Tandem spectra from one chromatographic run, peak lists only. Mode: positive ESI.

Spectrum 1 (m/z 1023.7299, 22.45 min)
725.480 2
797.503 1
1020.703 1
1021.712 33
1023.729 100

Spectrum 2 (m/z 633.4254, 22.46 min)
90.977 8
158.964 2
226.952 18
294.939 2
362.926 5
430.914 1
631.408 5
631.501 3
631.911 6
633.425 100

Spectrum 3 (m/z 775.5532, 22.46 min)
90.977 1
226.951 1
643.430 2
772.993 1
773.495 2
773.995 1
775.552 100

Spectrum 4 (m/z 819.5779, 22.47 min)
507.276 1
819.579 100

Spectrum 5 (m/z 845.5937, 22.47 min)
90.976 1
226.952 1
233.077 1
507.278 1
579.299 1
643.428 2
644.432 1
775.552 1
776.559 1
779.403 1
811.588 1
812.094 1
843.591 1
845.595 100

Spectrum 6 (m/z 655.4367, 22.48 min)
307.265 1
621.422 1
653.423 5
653.924 4
655.438 100

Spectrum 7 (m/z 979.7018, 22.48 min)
90.976 2
226.952 2
233.076 4
643.429 2
779.405 2
845.593 4
909.650 2
977.687 41
979.702 100

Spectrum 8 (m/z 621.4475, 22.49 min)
211.095 4
589.399 3
589.900 3
618.902 2
618.929 2
619.408 7
619.911 8
621.447 100

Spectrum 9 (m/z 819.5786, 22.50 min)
507.277 1
819.579 100

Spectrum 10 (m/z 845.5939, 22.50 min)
226.951 1
233.076 1
507.276 1
643.428 2
644.430 1
845.594 100

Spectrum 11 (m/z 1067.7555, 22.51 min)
233.075 1
489.267 1
771.522 2
772.524 1
785.500 1
786.507 1
787.515 1
843.542 2
844.547 1
857.561 1
968.669 1
1065.739 11
1067.755 100

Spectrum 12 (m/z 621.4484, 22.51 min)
211.093 6
313.181 3
589.398 7
589.898 5
619.410 10
619.910 10
621.447 100

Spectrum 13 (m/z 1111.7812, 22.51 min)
226.952 1
815.549 4
816.551 2
829.528 3
830.532 1
831.541 1
887.570 3
888.574 2
901.583 1
902.589 1
1011.695 1
1012.699 1
1109.766 8
1111.782 100

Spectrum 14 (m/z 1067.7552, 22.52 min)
727.493 1
771.520 2
772.523 1
785.498 2
786.502 1
787.517 1
843.540 3
844.546 1
857.520 1
857.558 1
967.667 1
1065.738 5
1067.755 100

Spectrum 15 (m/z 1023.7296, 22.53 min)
727.496 1
728.497 1
741.473 1
799.517 2
800.517 1
813.494 1
813.531 1
1021.714 7
1023.730 100

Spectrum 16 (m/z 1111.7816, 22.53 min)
533.293 1
815.548 4
816.551 2
829.527 3
830.530 1
831.539 1
887.569 3
888.573 2
901.551 1
901.583 1
1011.694 1
1012.699 1
1109.767 4
1111.782 100

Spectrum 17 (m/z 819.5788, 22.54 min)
226.952 1
507.275 1
819.578 100

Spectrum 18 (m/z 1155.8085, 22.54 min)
271.150 1
859.575 5
860.578 3
873.553 3
874.554 2
875.562 1
931.596 3
932.599 2
945.610 1
1023.728 1
1055.719 1
1056.720 1
1153.790 3
1155.808 100

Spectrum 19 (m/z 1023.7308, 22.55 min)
727.495 1
728.497 1
741.475 1
799.517 2
800.520 1
813.531 1
1021.714 3
1023.729 100

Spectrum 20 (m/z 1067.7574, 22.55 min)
771.522 3
772.524 1
785.501 2
786.504 1
787.513 1
843.543 3
844.544 1
857.556 1
858.561 1
885.589 1
967.664 1
1065.740 3
1067.756 100

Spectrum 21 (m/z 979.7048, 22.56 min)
226.951 1
683.471 1
755.490 1
756.494 1
909.648 1
977.689 4
979.704 100

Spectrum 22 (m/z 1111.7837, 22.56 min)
533.292 1
771.518 1
815.548 4
816.550 2
829.527 3
830.530 1
831.536 1
887.569 3
888.573 1
901.553 1
901.583 1
987.659 1
1109.767 3
1111.782 100

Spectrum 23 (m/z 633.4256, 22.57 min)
90.976 2
226.952 5
294.940 1
362.926 2
598.404 1
633.425 100

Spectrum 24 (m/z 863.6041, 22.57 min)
226.952 1
551.303 1
863.606 100

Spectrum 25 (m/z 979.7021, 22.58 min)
226.952 1
683.468 1
697.447 1
755.489 1
756.493 1
769.504 1
977.688 2
979.703 100

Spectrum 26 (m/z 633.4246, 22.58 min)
90.976 2
226.952 5
305.248 1
309.278 1
362.926 1
633.425 100

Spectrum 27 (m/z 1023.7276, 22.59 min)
727.495 2
728.501 1
741.473 1
799.515 2
800.518 1
813.496 1
813.533 1
889.620 1
1021.712 4
1023.729 100

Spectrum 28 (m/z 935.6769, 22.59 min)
711.463 1
865.611 1
933.660 4
935.676 100

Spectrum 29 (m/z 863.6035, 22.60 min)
226.952 1
551.301 1
863.605 100

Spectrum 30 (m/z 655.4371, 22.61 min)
309.280 1
621.423 1
653.425 1
655.438 100

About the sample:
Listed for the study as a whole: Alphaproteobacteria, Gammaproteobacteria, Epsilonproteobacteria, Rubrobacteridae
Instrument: maXis
Sample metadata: method: C18 reversed phase, positive ESI, maXis QToF; material: bacterial cells; extract: acetone extract of biomass
Project: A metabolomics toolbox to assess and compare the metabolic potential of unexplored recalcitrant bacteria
